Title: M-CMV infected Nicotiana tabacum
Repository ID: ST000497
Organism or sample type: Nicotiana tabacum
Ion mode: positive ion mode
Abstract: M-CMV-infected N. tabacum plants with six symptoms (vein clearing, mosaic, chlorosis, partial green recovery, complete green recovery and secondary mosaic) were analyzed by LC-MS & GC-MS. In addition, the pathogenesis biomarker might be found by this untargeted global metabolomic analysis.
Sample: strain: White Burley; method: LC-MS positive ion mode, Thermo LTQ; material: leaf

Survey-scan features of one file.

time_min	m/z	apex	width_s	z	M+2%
4.89	583.7	1.0e4	3	-	-
4.89	179.2	1.6e4	7	-	-
4.89	581.6	1.3e4	2	-	-
4.89	885.6	1.2e4	3	-	-
4.90	331.3	3.8e4	2	-	-
4.90	286.4	3.1e4	1	-	-
4.90	332.3	2.4e4	2	-	-
4.90	731.4	2.0e4	6	1	-
4.90	920.3	1.7e4	1	-	-
4.90	302.3	1.6e4	4	-	-
4.90	657.6	1.1e4	5	-	-
4.90	452.4	1.1e4	7	-	-
4.90	380.3	1.1e4	11	-	-
4.90	484.9	1.1e4	4	-	-
4.90	879.7	1.0e4	5	-	-
4.91	726.2	1.6e4	3	-	-
4.91	731.7	1.5e4	7	-	-
4.91	586.4	1.4e4	3	-	-
4.91	576.7	1.1e4	6	-	-
4.91	578.3	1.1e4	4	-	-
4.91	745.8	1.0e4	5	-	-
4.92	319.3	2.9e4	3	-	-
4.92	322.2	3.8e4	2	-	-
4.92	542.3	3.7e4	2	-	-
4.92	976.3	1.7e4	2	-	-
4.93	223.2	3.0e4	2	-	-
4.93	340.2	2.7e4	3	-	-
4.93	536.4	1.5e4	2	-	-
4.93	261.2	1.2e4	1	-	-
4.94	462.0	1.2e4	5	-	-
4.94	530.6	1.1e4	8	-	-
4.94	722.6	1.4e4	2	-	-
4.94	793.2	1.3e4	3	-	-
4.94	212.3	1.2e4	7	-	-
4.95	355.4	6.0e4	3	-	-
4.95	762.9	5.9e4	2	1	21
4.95	213.2	5.9e4	2	-	-
4.95	359.4	3.8e4	4	-	-
4.95	313.3	3.6e4	2	-	-
4.95	455.3	2.7e4	2	-	-
4.95	321.4	2.4e4	8	-	-
4.95	443.3	2.0e4	2	1	-
4.95	730.4	1.9e4	4	-	-
4.95	687.4	1.9e4	3	-	-
4.95	714.6	1.7e4	2	-	-
4.95	418.3	1.6e4	3	-	-
4.95	416.4	1.5e4	2	-	-
4.95	524.3	1.3e4	5	-	-
4.95	415.4	1.1e4	10	-	-
4.95	562.5	1.1e4	3	-	-
4.95	417.4	1.1e4	2	-	-
4.96	375.4	3.9e4	2	1	-
4.96	602.3	3.4e4	2	-	-
4.96	295.4	2.9e4	2	-	-
4.96	761.8	2.9e4	4	-	-
4.96	373.3	2.0e4	6	-	-
4.96	684.0	1.6e4	3	-	-
4.96	247.3	1.3e4	2	-	-
4.96	777.9	1.3e4	2	-	-
4.96	690.8	1.2e4	5	-	-
4.96	445.4	1.1e4	3	-	-
4.96	599.6	5.1e4	5	1	-
4.96	762.6	5.0e4	3	-	-
4.96	739.6	4.4e4	2	1	-
4.96	554.5	2.3e4	2	-	-
4.96	686.3	1.4e4	5	-	-
4.96	555.5	1.4e4	2	-	-
4.96	728.6	1.3e4	2	-	-
4.96	320.4	1.3e4	10	-	-
4.96	691.6	1.3e4	3	-	-
4.96	475.5	1.1e4	6	-	-
4.96	653.4	1.1e4	4	-	-
4.96	732.4	1.1e4	3	-	-
4.96	723.6	1.1e4	7	-	-
4.96	327.4	1.1e4	2	-	-
4.96	449.6	1.0e4	3	-	-
4.97	368.5	4.7e4	2	1	-
4.97	412.6	3.5e4	2	-	-
4.97	529.6	2.8e4	4	-	-
4.97	919.8	2.7e4	2	1	-
4.97	82.9	2.0e4	46	-	-
4.97	324.4	1.7e4	2	-	-
4.97	413.4	1.7e4	26	-	-
4.97	456.4	1.5e4	3	-	-
4.97	883.3	1.3e4	7	-	-
4.97	396.4	1.2e4	4	-	-
4.97	535.5	1.2e4	6	-	-
4.97	839.7	1.1e4	4	-	-
4.97	906.8	1.1e4	3	-	-
4.98	887.8	4.5e4	2	1	-
4.98	547.4	2.0e4	2	-	-
4.98	876.9	1.8e4	3	-	-
4.98	401.5	1.7e4	3	-	-
4.98	589.4	1.3e4	3	1	-
4.98	713.6	1.0e4	5	-	-
4.98	857.8	2.6e4	3	1	-
4.98	365.5	2.1e4	4	-	-
4.98	242.3	1.3e4	2	-	-
4.98	332.2	1.2e4	2	-	-
4.99	569.6	2.9e4	3	1	-
